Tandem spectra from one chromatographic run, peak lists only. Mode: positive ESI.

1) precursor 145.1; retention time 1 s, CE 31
mz_array: [85.2, 86.1, 99.1, 103.2, 127.1]
intensity_array: [1000, 62, 34, 47, 492]

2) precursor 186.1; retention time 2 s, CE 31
mz_array: [77.1, 95.2, 104.2, 110.1, 120.0, 123.2, 139.1, 143.2, 151.2, 157.1, 167.1, 168.3, 169.1, 170.1]
intensity_array: [77, 72, 90, 425, 131, 139, 158, 152, 85, 176, 635, 381, 591, 1000]

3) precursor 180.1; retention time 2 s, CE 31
mz_array: [132.1, 133.1, 134.1, 135.1, 138.3, 145.0, 151.1, 152.1, 153.1, 161.1, 162.0, 163.1, 164.2, 165.1]
intensity_array: [67, 523, 762, 160, 159, 28, 95, 156, 35, 118, 299, 1000, 31, 29]

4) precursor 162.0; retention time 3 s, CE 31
mz_array: [105.1, 116.2, 117.1, 119.0, 121.2, 130.1, 131.2, 132.0, 133.1, 135.2, 143.0, 144.0, 145.1, 146.0]
intensity_array: [182, 115, 173, 334, 104, 103, 131, 285, 180, 155, 320, 1000, 562, 120]

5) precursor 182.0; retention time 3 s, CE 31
mz_array: [105.1, 123.2, 133.1, 134.1, 135.2, 136.1, 138.2, 139.2, 153.1, 154.2, 162.1, 163.2, 164.0, 165.1]
intensity_array: [33, 25, 435, 1000, 423, 62, 106, 33, 44, 88, 26, 111, 245, 34]

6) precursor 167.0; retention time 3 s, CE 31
mz_array: [105.1, 107.2, 111.2, 120.2, 121.2, 123.2, 124.1, 125.1, 135.2, 138.1, 139.2, 148.1, 149.1, 150.1]
intensity_array: [86, 147, 89, 359, 832, 213, 114, 166, 75, 235, 472, 183, 1000, 125]

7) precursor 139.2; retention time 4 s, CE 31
mz_array: [81.1, 83.2, 93.2, 95.1, 111.2, 121.1]
intensity_array: [43, 79, 39, 71, 25, 1000]

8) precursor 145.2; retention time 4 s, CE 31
mz_array: [85.1, 86.2, 99.1, 103.2, 127.1]
intensity_array: [1000, 60, 32, 49, 460]

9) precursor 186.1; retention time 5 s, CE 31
mz_array: [77.1, 95.1, 104.1, 110.1, 120.0, 123.2, 139.2, 142.9, 151.1, 157.2, 167.1, 168.3, 169.1, 170.1]
intensity_array: [72, 112, 104, 270, 137, 137, 79, 160, 97, 115, 475, 304, 590, 1000]

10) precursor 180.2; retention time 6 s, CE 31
mz_array: [132.2, 133.2, 134.1, 135.1, 137.2, 138.3, 144.9, 151.1, 152.2, 153.1, 161.2, 162.1, 163.1, 164.2]
intensity_array: [60, 515, 799, 201, 24, 133, 41, 41, 153, 30, 87, 303, 1000, 34]

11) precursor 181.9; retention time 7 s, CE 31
mz_array: [123.2, 133.1, 134.2, 135.1, 136.2, 138.2, 153.1, 154.2, 162.1, 163.3, 164.0, 165.1]
intensity_array: [25, 447, 1000, 412, 56, 114, 41, 79, 29, 160, 226, 26]

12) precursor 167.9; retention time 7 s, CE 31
mz_array: [105.2, 107.2, 109.1, 111.2, 121.1, 122.1, 123.1, 125.2, 126.2, 139.1, 140.2, 149.1, 150.1, 151.2]
intensity_array: [105, 172, 59, 64, 591, 216, 199, 125, 60, 416, 419, 793, 1000, 547]

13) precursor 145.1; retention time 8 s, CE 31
mz_array: [85.1, 86.1, 99.1, 103.2, 127.1]
intensity_array: [1000, 65, 36, 52, 476]

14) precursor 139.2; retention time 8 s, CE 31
mz_array: [81.2, 83.1, 93.2, 95.2, 111.2, 121.1]
intensity_array: [47, 77, 38, 75, 23, 1000]

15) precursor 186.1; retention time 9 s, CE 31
mz_array: [95.1, 104.1, 110.1, 111.1, 120.1, 123.2, 139.2, 142.9, 151.1, 157.1, 167.1, 168.3, 169.1, 170.0]
intensity_array: [89, 82, 309, 61, 95, 114, 98, 156, 86, 130, 510, 279, 458, 1000]

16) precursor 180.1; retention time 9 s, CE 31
mz_array: [105.1, 123.2, 132.1, 133.1, 134.2, 135.2, 137.1, 138.2, 151.0, 152.1, 161.3, 162.1, 163.1, 164.3]
intensity_array: [25, 32, 31, 536, 587, 139, 26, 191, 80, 155, 134, 278, 1000, 26]

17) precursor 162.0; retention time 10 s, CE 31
mz_array: [87.2, 105.2, 116.1, 117.1, 119.1, 131.2, 132.0, 133.0, 134.2, 135.1, 143.1, 144.0, 145.1, 146.1]
intensity_array: [118, 236, 132, 224, 303, 118, 253, 118, 109, 111, 300, 1000, 508, 111]

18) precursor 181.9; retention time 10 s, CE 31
mz_array: [105.1, 133.2, 134.1, 135.1, 136.1, 138.1, 139.2, 153.1, 154.1, 161.0, 162.0, 163.2, 164.0, 165.1]
intensity_array: [20, 502, 1000, 415, 43, 110, 31, 39, 78, 24, 41, 114, 233, 37]

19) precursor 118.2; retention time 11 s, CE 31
mz_array: [58.4, 59.2, 60.2, 72.1, 73.2, 75.1, 76.1, 85.2, 86.1, 90.3, 99.1, 100.1, 101.2, 118.1]
intensity_array: [50, 80, 33, 1000, 40, 86, 74, 36, 53, 141, 101, 713, 257, 159]

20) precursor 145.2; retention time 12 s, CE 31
mz_array: [85.1, 86.1, 99.1, 103.1, 127.1]
intensity_array: [1000, 46, 30, 41, 371]

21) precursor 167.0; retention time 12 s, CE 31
mz_array: [105.1, 107.2, 120.1, 121.1, 123.2, 124.1, 125.1, 131.0, 138.2, 139.2, 140.3, 148.2, 149.1, 150.2]
intensity_array: [135, 146, 403, 946, 254, 163, 131, 72, 297, 480, 71, 291, 1000, 150]

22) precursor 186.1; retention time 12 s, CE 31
mz_array: [95.1, 104.1, 110.1, 111.2, 120.1, 123.1, 139.3, 143.0, 151.2, 157.1, 167.1, 168.1, 169.1, 170.0]
intensity_array: [97, 90, 398, 69, 136, 152, 77, 196, 89, 144, 552, 284, 808, 1000]

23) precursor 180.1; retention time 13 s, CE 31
mz_array: [105.1, 123.2, 132.3, 133.1, 134.2, 135.1, 137.2, 138.2, 145.2, 150.9, 152.2, 161.1, 162.0, 163.1]
intensity_array: [35, 34, 68, 422, 524, 135, 42, 165, 32, 130, 197, 112, 405, 1000]

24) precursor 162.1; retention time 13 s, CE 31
mz_array: [87.2, 105.1, 116.1, 117.1, 119.1, 121.2, 130.0, 132.0, 133.1, 135.2, 143.0, 144.0, 145.1, 146.1]
intensity_array: [87, 162, 89, 166, 332, 160, 89, 189, 122, 113, 314, 1000, 472, 179]

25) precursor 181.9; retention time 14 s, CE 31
mz_array: [123.2, 133.1, 134.1, 135.1, 136.1, 138.2, 139.1, 153.2, 154.1, 162.0, 163.1, 164.0, 165.0]
intensity_array: [21, 466, 1000, 434, 61, 104, 26, 31, 88, 43, 138, 261, 28]

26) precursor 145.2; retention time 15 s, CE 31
mz_array: [85.1, 86.2, 99.0, 103.2, 127.1]
intensity_array: [1000, 60, 28, 49, 475]

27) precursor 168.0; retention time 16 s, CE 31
mz_array: [105.1, 107.2, 109.3, 121.2, 122.2, 123.1, 125.2, 126.1, 135.1, 139.1, 140.1, 149.1, 150.1, 151.2]
intensity_array: [76, 111, 92, 436, 177, 167, 137, 68, 57, 243, 307, 538, 1000, 460]

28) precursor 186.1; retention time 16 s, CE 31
mz_array: [95.1, 104.1, 110.1, 111.1, 120.1, 123.2, 139.2, 143.1, 151.2, 157.0, 167.1, 168.3, 169.1, 170.1]
intensity_array: [90, 120, 363, 78, 128, 135, 124, 149, 80, 136, 475, 384, 551, 1000]

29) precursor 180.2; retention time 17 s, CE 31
mz_array: [132.0, 133.1, 134.1, 135.1, 137.2, 138.2, 145.1, 151.1, 152.1, 153.1, 161.1, 162.1, 163.1, 164.2]
intensity_array: [44, 612, 827, 159, 38, 174, 29, 82, 160, 32, 79, 337, 1000, 47]

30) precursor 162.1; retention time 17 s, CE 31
mz_array: [105.1, 115.1, 116.0, 117.2, 119.1, 121.2, 130.0, 131.2, 132.0, 135.1, 143.1, 144.0, 145.0, 146.1]
intensity_array: [202, 101, 156, 267, 323, 134, 133, 112, 258, 127, 381, 1000, 507, 176]

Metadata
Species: Rattus norvegicus
MS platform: Thermo Q Exactive Orbitrap
Material: brain tissue
Method: positive mode, reversed phase C18-PFP
Sample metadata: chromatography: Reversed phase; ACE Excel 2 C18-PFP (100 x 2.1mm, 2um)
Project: Cocaine administration and withdrawal
